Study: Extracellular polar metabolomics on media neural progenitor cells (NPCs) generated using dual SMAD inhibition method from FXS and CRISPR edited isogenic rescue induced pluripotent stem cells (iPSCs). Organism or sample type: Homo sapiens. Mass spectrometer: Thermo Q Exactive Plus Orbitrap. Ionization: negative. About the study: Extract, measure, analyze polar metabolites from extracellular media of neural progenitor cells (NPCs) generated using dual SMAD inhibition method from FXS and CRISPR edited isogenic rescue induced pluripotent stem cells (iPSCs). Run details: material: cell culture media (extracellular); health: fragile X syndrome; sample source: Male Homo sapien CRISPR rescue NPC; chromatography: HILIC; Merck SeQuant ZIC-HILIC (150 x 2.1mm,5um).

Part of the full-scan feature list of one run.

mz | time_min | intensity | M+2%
154.946 | 2.68 | 1.9e6 | -
131.035 | 2.68 | 1.5e6 | -
120.055 | 2.68 | 1.3e6 | -
92.024 | 2.68 | 1.2e6 | -
136.050 | 2.68 | 1.0e6 | -
121.040 | 2.68 | 7.6e5 | -
125.023 | 2.70 | 1.0e6 | -
131.035 | 2.75 | 1.0e6 | -
132.056 | 2.77 | 2.7e6 | -
106.040 | 2.82 | 1.1e7 | -
131.035 | 2.82 | 1.1e6 | -
116.927 | 2.82 | 8.5e5 | -
94.979 | 2.84 | 9.7e6 | -
115.039 | 2.84 | 1.6e6 | -
232.924 | 2.84 | 1.0e6 | -
194.905 | 2.87 | 7.9e5 | -
311.169 | 2.96 | 9.6e5 | -
325.184 | 2.96 | 8.7e5 | -
82.945 | 3.06 | 2.4e6 | -
132.056 | 3.08 | 3.8e6 | -
89.023 | 3.08 | 1.5e6 | -
106.040 | 3.11 | 1.6e7 | -
84.942 | 3.11 | 5.9e6 | -
83.024 | 3.11 | 4.8e6 | -
109.039 | 3.11 | 3.5e6 | -
134.035 | 3.11 | 1.6e6 | -
131.035 | 3.11 | 1.3e6 | -
82.040 | 3.11 | 1.1e6 | -
136.050 | 3.11 | 1.0e6 | -
93.008 | 3.11 | 8.6e5 | -
125.035 | 3.11 | 8.1e5 | -
82.945 | 3.13 | 2.0e7 | -
86.939 | 3.13 | 2.4e6 | -
135.011 | 3.13 | 1.7e6 | -
99.019 | 3.13 | 7.8e5 | -
353.049 | 3.18 | 2.8e7 | 4
126.935 | 3.20 | 7.4e7 | 68
82.945 | 3.20 | 3.0e7 | 69
130.929 | 3.20 | 8.9e6 | -
86.939 | 3.20 | 3.6e6 | -
